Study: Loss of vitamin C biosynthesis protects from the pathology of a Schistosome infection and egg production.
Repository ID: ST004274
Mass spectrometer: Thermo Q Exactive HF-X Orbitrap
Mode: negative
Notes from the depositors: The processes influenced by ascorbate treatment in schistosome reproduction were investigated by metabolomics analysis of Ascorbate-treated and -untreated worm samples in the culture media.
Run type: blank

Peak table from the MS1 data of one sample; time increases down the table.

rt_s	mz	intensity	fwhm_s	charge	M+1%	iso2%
116	141.938	1.2e5	30	-	-	-
116	105.019	1.1e5	20	-	-	-
116	317.251	1.1e5	42	-	-	-
116	136.863	1.0e5	14	-	-	-
116	270.935	9.8e4	18	-	-	-
116	156.912	8.3e4	29	-	-	-
116	149.024	7.4e4	15	-	-	-
116	149.947	7.3e4	5	-	-	-
117	76.970	1.5e6	21	-	-	-
117	160.868	1.3e6	21	-	-	-
117	210.061	1.0e6	32	-	-	-
117	95.980	4.5e5	19	-	-	-
117	196.065	3.4e5	32	-	-	-
117	225.088	2.7e5	22	-	-	-
117	199.072	2.6e5	22	-	-	-
117	185.028	2.5e5	14	-	-	-
117	134.973	2.1e5	10	-	-	-
117	242.967	2.0e5	31	-	-	-
117	167.020	1.8e5	22	-	-	-
117	164.863	1.2e5	14	-	-	-
117	87.010	8.0e4	13	-	-	-
118	162.866	5.8e5	14	-	-	-
118	203.002	3.9e5	17	-	-	-
118	156.998	3.8e5	48	-	-	-
118	96.977	3.2e5	18	-	-	-
118	173.957	2.1e5	22	-	-	-
118	135.974	9.5e4	17	-	-	-
118	142.996	9.0e4	8	-	-	-
119	139.938	3.7e5	39	-	-	-
119	240.970	3.4e5	32	-	-	-
119	225.406	1.9e5	19	-	-	-
119	165.979	1.5e5	18	-	-	-
119	204.904	1.1e5	8	-	-	-
119	136.040	7.7e4	17	-	-	-
120	337.236	4.9e5	37	-	-	-
120	255.228	2.9e5	10	-	-	-
120	197.049	2.3e5	16	-	-	-
120	223.020	2.1e5	42	-	-	-
120	171.832	2.0e5	5	-	-	-
120	120.996	1.9e5	37	-	-	-
120	210.069	1.7e5	32	-	-	-
120	163.061	1.6e5	18	-	-	-
120	208.059	1.4e5	26	-	-	-
120	134.047	1.4e5	40	-	-	-
120	209.064	1.4e5	27	-	-	-
120	116.072	1.2e5	31	-	-	-
120	268.140	1.1e5	17	-	-	-
120	198.954	1.0e5	22	-	-	-
120	300.491	9.5e4	24	-	-	-
120	135.974	9.3e4	22	-	-	-
120	196.011	9.2e4	23	-	-	-
120	262.976	8.8e4	18	-	-	-
121	306.042	1.2e5	18	-	-	-
121	174.955	9.7e4	8	-	-	-
123	351.221	4.0e5	48	-	-	-
123	353.210	1.4e5	34	-	-	-
123	244.985	1.3e5	41	-	-	-
123	234.108	8.8e4	15	-	-	-
124	100.946	5.4e5	10	-	-	-
124	217.048	2.5e5	37	-	-	-
124	258.767	2.0e5	15	-	-	-
124	352.105	1.5e5	16	-	-	-
124	173.045	8.5e4	16	-	-	-
124	122.035	7.3e4	11	-	-	-
125	156.005	2.6e5	37	-	-	-
125	271.228	1.4e5	32	-	-	-
125	338.240	1.3e5	29	-	-	-
125	105.019	1.1e5	14	-	-	-
125	141.049	8.9e4	10	-	-	-
126	114.959	8.0e5	13	-	-	-
126	232.925	4.5e5	47	-	-	-
126	290.068	4.2e5	48	-	-	-
126	180.989	1.4e5	17	-	-	-
126	114.930	1.3e5	24	-	-	-
126	158.046	1.2e5	45	-	-	-
126	186.056	1.1e5	21	-	-	-
126	194.049	8.4e4	22	-	-	-
126	226.018	8.2e4	22	-	-	-
127	160.911	4.1e5	54	-	-	-
127	292.892	1.3e5	22	-	-	-
127	183.013	8.4e4	41	-	-	-
128	298.943	1.1e6	7	-	-	-
128	172.991	6.9e5	29	-	-	-
128	223.798	5.3e5	47	-	-	-
128	293.176	5.1e5	40	-	-	-
128	221.801	4.9e5	44	-	-	-
128	160.869	4.5e5	32	-	-	-
128	158.912	4.4e5	61	-	-	-
128	225.796	2.5e5	24	-	-	-
128	236.105	2.3e5	25	-	-	-
128	90.010	1.5e5	21	-	-	-
128	93.035	1.5e5	11	-	-	-
128	155.038	1.5e5	27	-	-	-
128	238.095	1.4e5	17	-	-	-
128	260.765	1.4e5	21	-	-	-
128	256.770	1.4e5	34	-	-	-
128	220.147	1.4e5	8	-	-	-
128	119.037	1.1e5	22	-	-	-
128	221.155	1.1e5	31	-	-	-
128	254.907	8.0e4	34	-	-	-
129	143.021	8.1e4	59	-	-	-
129	210.088	7.1e4	9	-	-	-
132	72.993	2.9e5	8	-	-	-
132	157.994	1.1e5	34	-	-	-
132	138.944	1.0e5	21	-	-	-
133	381.241	1.0e5	46	-	-	-
133	238.109	8.4e4	11	-	-	-
134	201.023	1.5e5	8	-	-	-
134	184.913	1.4e5	11	-	-	-
134	173.008	1.0e5	22	-	-	-
134	151.051	7.6e4	24	-	-	-
134	366.271	7.0e4	33	-	-	-
135	282.252	1.7e5	73	-	-	-
135	255.225	1.1e5	8	-	-	-
136	162.982	5.0e5	54	-	-	-
136	340.203	4.7e5	52	-	-	-
136	379.252	2.5e5	47	-	-	-
136	183.913	2.4e5	28	-	-	-
136	236.096	2.2e5	42	-	-	-
136	121.033	1.6e5	29	-	-	-
136	314.928	1.4e5	28	-	-	-
136	345.282	8.4e4	27	-	-	-
136	228.205	8.4e4	13	-	-	-
136	226.120	7.7e4	24	-	-	-
139	127.001	7.8e4	13	-	-	-
140	248.973	6.7e5	52	-	-	-
140	162.866	4.7e5	14	-	-	-
140	218.882	1.0e5	15	-	-	-
140	149.908	9.7e4	11	-	-	-
140	249.801	9.2e4	20	-	-	-
141	83.025	4.2e5	5	-	-	-
141	99.020	1.2e5	21	-	-	-
141	115.921	1.1e5	44	-	-	-
141	209.155	1.1e5	24	-	-	-
141	158.874	8.9e4	22	-	-	-
141	122.035	8.2e4	11	-	-	-
141	145.087	7.2e4	17	-	-	-
142	156.994	1.2e5	45	-	-	-
142	283.192	1.1e5	38	-	-	-
142	218.922	8.6e4	7	-	-	-
143	114.933	4.2e5	17	-	-	-
143	199.007	1.8e5	36	-	-	-
143	180.989	9.3e4	15	-	-	-
143	118.927	7.8e4	14	-	-	-
144	184.913	2.3e5	15	-	-	-
144	84.991	1.3e5	46	-	-	-
145	182.915	5.5e5	39	-	-	-
145	153.900	4.6e5	36	-	-	-
145	207.963	2.4e5	17	-	-	-
145	179.989	2.2e5	55	-	-	-
145	253.145	1.5e5	29	-	-	-
145	154.966	1.4e5	62	-	-	-
145	310.902	1.2e5	38	-	-	-
145	186.911	1.1e5	19	-	-	-
145	238.994	9.4e4	11	-	-	-
145	116.925	9.4e4	11	-	-	-
145	118.992	9.2e4	9	-	-	-
145	208.122	8.4e4	8	-	-	-
147	141.924	3.6e5	52	-	-	-
147	130.957	1.2e5	8	-	-	-
147	209.064	1.2e5	14	-	-	-
147	142.937	1.2e5	21	-	-	-
147	191.943	1.1e5	23	-	-	-
147	109.004	7.3e4	11	-	-	-
147	280.983	7.0e4	7	-	-	-
148	274.125	1.2e5	13	-	-	-
148	103.040	9.3e4	7	-	-	-
150	114.959	1.5e6	7	-	-	-
150	79.957	2.3e5	8	-	-	-
151	326.188	6.3e5	52	-	-	-
151	148.950	2.6e5	13	-	-	-
151	173.045	9.2e4	21	-	-	-
151	266.151	8.1e4	32	-	-	-
152	127.040	2.5e5	39	-	-	-
152	103.959	1.8e5	14	-	-	-
152	307.065	1.5e5	13	-	-	-
152	155.038	1.1e5	16	-	-	-
152	132.923	9.8e4	37	-	-	-
154	116.911	8.9e5	10	-	-	-
154	147.949	3.4e5	11	-	-	-
154	117.929	3.0e5	11	-	-	-
154	184.913	2.1e5	14	-	-	-
154	189.945	1.6e5	29	-	-	-
154	242.927	1.5e5	10	-	-	-
154	194.989	1.1e5	53	-	-	-
154	138.944	8.9e4	6	-	-	-
154	162.077	8.3e4	23	-	-	-
155	209.916	7.2e5	19	-	-	-
155	262.882	6.8e5	11	-	-	-
155	151.902	6.3e5	35	-	-	-
155	264.881	5.4e5	15	-	-	-
155	140.939	2.7e5	11	-	-	-
155	123.876	1.9e5	11	-	-	-
155	229.872	1.6e5	9	-	-	-
155	459.327	1.6e5	10	-	-	-
155	266.879	1.6e5	10	-	-	-
155	244.965	1.5e5	14	-	-	-
155	260.112	1.4e5	15	-	-	-
155	310.174	1.3e5	11	-	-	-
155	94.982	9.6e4	7	-	-	-
